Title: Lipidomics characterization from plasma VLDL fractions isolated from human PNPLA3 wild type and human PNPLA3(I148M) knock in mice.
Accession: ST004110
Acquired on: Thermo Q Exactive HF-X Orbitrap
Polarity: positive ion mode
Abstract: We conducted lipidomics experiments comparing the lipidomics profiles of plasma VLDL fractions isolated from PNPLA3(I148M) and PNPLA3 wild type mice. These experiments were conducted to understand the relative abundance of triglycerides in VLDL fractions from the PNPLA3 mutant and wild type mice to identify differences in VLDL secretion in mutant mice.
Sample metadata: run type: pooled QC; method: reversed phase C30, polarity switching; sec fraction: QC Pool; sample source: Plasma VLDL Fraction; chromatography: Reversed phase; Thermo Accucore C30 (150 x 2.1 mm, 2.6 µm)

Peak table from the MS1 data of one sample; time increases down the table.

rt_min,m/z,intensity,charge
12.92,722.5040,3.0e5,-
12.92,721.6205,2.4e5,-
12.92,734.5094,2.3e5,-
12.92,269.1717,2.1e5,-
12.93,406.3287,2.0e5,-
12.94,838.5939,5.0e5,1
12.94,814.7150,2.1e5,1
12.94,213.0866,1.8e5,-
12.95,710.5185,4.7e5,1
12.95,743.6765,3.5e5,-
12.95,699.6388,2.3e5,-
12.95,255.1811,1.9e5,-
12.96,833.5697,3.1e5,-
12.96,701.4095,2.9e5,-
12.96,793.5453,2.3e5,-
12.96,341.1927,1.9e5,-
12.96,790.5744,6.9e5,1
12.96,727.4652,5.7e5,-
12.96,733.5064,4.1e5,-
12.96,351.3293,2.5e5,-
12.97,721.5067,4.3e5,-
12.97,736.5422,3.4e5,-
12.98,204.0977,5.6e5,-
12.98,819.5538,3.1e5,-
12.99,253.2019,2.3e5,-
12.99,241.1655,2.0e5,-
12.99,702.4130,1.8e5,-
12.99,801.4943,6.9e5,1
12.99,750.5247,2.4e5,-
13.01,776.5467,5.1e5,-
13.01,767.5409,4.5e5,1
13.01,792.5421,3.6e5,-
13.02,736.5067,3.2e5,1
13.03,263.1248,1.8e5,-
13.04,255.1061,1.8e5,-
13.05,267.1811,2.5e5,-
13.05,231.0931,2.2e5,-
13.05,227.1751,2.2e5,-
13.05,235.1300,1.8e5,-
13.06,215.1251,3.3e5,-
13.07,261.1309,2.1e5,-
13.07,224.1754,1.9e5,-
13.08,211.1914,4.3e5,-
13.09,322.1856,2.6e5,-
13.09,328.2535,2.4e5,-
13.09,212.1490,2.3e5,-
13.09,341.2658,1.9e5,-
13.10,638.6071,2.9e5,-
13.10,680.5765,2.7e5,-
13.10,744.6730,2.6e5,-
13.10,751.6335,1.9e5,-
13.10,294.2272,1.9e5,-
13.11,760.6662,3.9e5,-
13.11,770.6896,2.8e5,-
13.11,740.5763,2.0e5,-
13.12,679.5749,5.5e5,-
13.12,670.1871,2.3e5,-
13.12,726.6112,1.9e5,-
13.13,225.0774,2.1e5,-
13.13,859.7599,1.8e5,-
13.14,812.6053,2.2e5,-
13.14,235.1547,1.9e5,-
13.14,336.3254,1.8e5,-
13.14,281.1216,1.8e5,-
13.14,226.1295,2.0e5,-
13.15,720.5529,2.6e5,-
13.15,301.4896,2.2e5,-
13.16,776.0968,6.7e5,-
13.16,765.6056,4.9e5,-
13.16,319.1720,2.6e5,-
13.16,330.0308,2.1e5,-
13.17,1152.4006,3.4e5,-
13.18,791.5697,4.7e5,-
13.18,797.5886,4.5e5,-
13.18,753.9868,4.2e5,1
13.18,911.5648,3.7e5,-
13.18,1141.4067,3.2e5,-
13.18,778.6062,2.6e5,-
13.18,751.5987,6.1e5,-
13.18,797.6494,4.8e5,1
13.18,975.6262,4.3e5,-
13.18,754.7188,3.6e5,-
13.18,764.0990,2.6e5,-
13.19,843.5823,4.2e5,1
13.19,773.0881,4.2e5,-
13.19,754.0004,3.8e5,-
13.19,891.6521,3.3e5,-
13.19,225.0744,3.3e5,-
13.19,837.5626,2.8e5,-
13.19,1151.8975,2.7e5,-
13.19,513.4192,2.2e5,-
13.19,454.3125,2.1e5,-
13.20,761.6864,3.1e5,-
13.20,1141.9081,2.4e5,-
13.20,333.1876,2.2e5,-
13.20,494.4755,2.2e5,-
13.20,226.1431,2.0e5,-
13.20,665.5974,1.9e5,-
13.20,766.1061,1.9e5,-
13.21,753.2396,3.9e5,2
13.21,329.0047,2.3e5,-
13.21,381.1488,2.2e5,-
13.21,260.1349,1.8e5,-
13.22,774.5894,6.7e5,-
13.22,742.5385,3.8e5,-
13.22,976.6323,3.5e5,-
13.22,791.6901,2.2e5,-
13.22,745.6927,3.3e5,-
13.22,265.0901,2.4e5,-
13.23,747.5697,4.5e5,-
13.23,889.5714,2.7e5,-
13.23,835.6041,2.3e5,-
13.23,517.2558,2.1e5,-
13.24,301.4919,2.1e5,-
13.24,667.6616,2.1e5,-
13.24,409.2540,1.9e5,-
13.25,732.6887,1.9e5,-
13.25,837.5933,3.4e5,-
13.26,787.5956,6.4e5,-
13.26,329.0047,2.0e5,-
13.26,875.7564,1.9e5,-
13.27,610.1835,2.0e5,-
13.28,301.1615,1.8e5,-
13.28,838.5949,1.8e5,-
13.29,713.6551,1.9e5,-
13.29,679.5749,6.5e5,-
13.29,786.6818,4.4e5,-
13.30,859.7595,1.9e5,-
13.30,785.6828,1.9e5,-
13.31,759.6713,3.9e5,-
13.31,735.6369,3.0e5,1
13.31,770.6899,2.9e5,-
13.31,705.5899,2.6e5,-
13.31,725.6877,2.5e5,-
13.32,814.7148,2.1e5,-
13.33,743.6765,2.8e5,-
13.37,688.6397,4.8e5,-
13.37,880.5911,3.6e5,1
13.37,774.5439,2.8e5,1
13.37,659.6037,1.8e5,-
13.38,1099.3180,3.3e5,-
13.38,744.6719,2.4e5,-
13.39,1078.2558,7.1e5,-
13.39,908.2389,3.6e5,1
13.39,1095.2352,2.9e5,1
13.40,1077.2587,6.4e5,-
13.40,1100.3264,3.8e5,1
13.40,1093.2376,2.5e5,1
13.40,1143.3451,2.4e5,1
13.41,682.5406,3.7e5,-
13.46,822.6001,2.3e5,-
13.46,807.6372,2.0e5,-
13.47,303.1171,5.2e5,-
13.50,668.6178,2.9e5,1
13.50,469.3926,1.8e5,-
13.50,248.1349,1.8e5,-
13.51,710.5599,2.5e5,-
13.52,733.5481,2.7e5,1
13.52,276.1187,2.7e5,-
13.54,344.0466,1.9e5,-
13.55,243.1562,1.9e5,-
13.56,331.1121,2.1e5,-
13.59,781.6383,1.8e5,-
13.60,750.5437,6.2e5,1
13.63,262.1128,1.8e5,-
13.64,835.6049,2.9e5,-
13.65,229.1656,1.8e5,-
13.66,780.6346,2.9e5,-
13.66,737.2296,2.1e5,-
13.66,211.1803,1.9e5,-
13.66,365.1354,5.6e5,-
13.66,670.1796,1.9e5,-
13.66,276.1064,1.8e5,-
13.67,209.1006,5.9e5,-
13.67,711.2130,4.3e5,-
13.67,742.5744,3.7e5,1
13.67,255.1059,3.3e5,-
13.67,755.2388,2.6e5,-
13.67,669.1782,2.5e5,-
13.67,756.2399,2.0e5,1
13.68,799.6031,2.3e5,-
13.69,215.0788,2.0e5,-
13.70,275.1231,2.0e5,-
13.71,338.1075,1.8e5,-
13.71,848.2717,2.1e5,-
13.72,536.6126,2.7e5,-
13.72,369.2973,1.8e5,-
13.73,425.2868,1.9e5,-
13.74,724.5281,6.8e5,1
13.78,796.6171,2.5e5,-
13.82,906.6067,2.7e5,1
13.85,665.5814,5.0e5,1
13.85,758.7140,3.2e5,-
13.85,801.7198,1.9e5,-
13.85,714.6588,6.1e5,1
13.88,658.5408,2.5e5,1
13.89,736.6401,5.7e5,-
13.90,693.6865,3.6e5,-
13.90,716.6708,2.0e5,-
13.91,860.6164,6.4e5,1
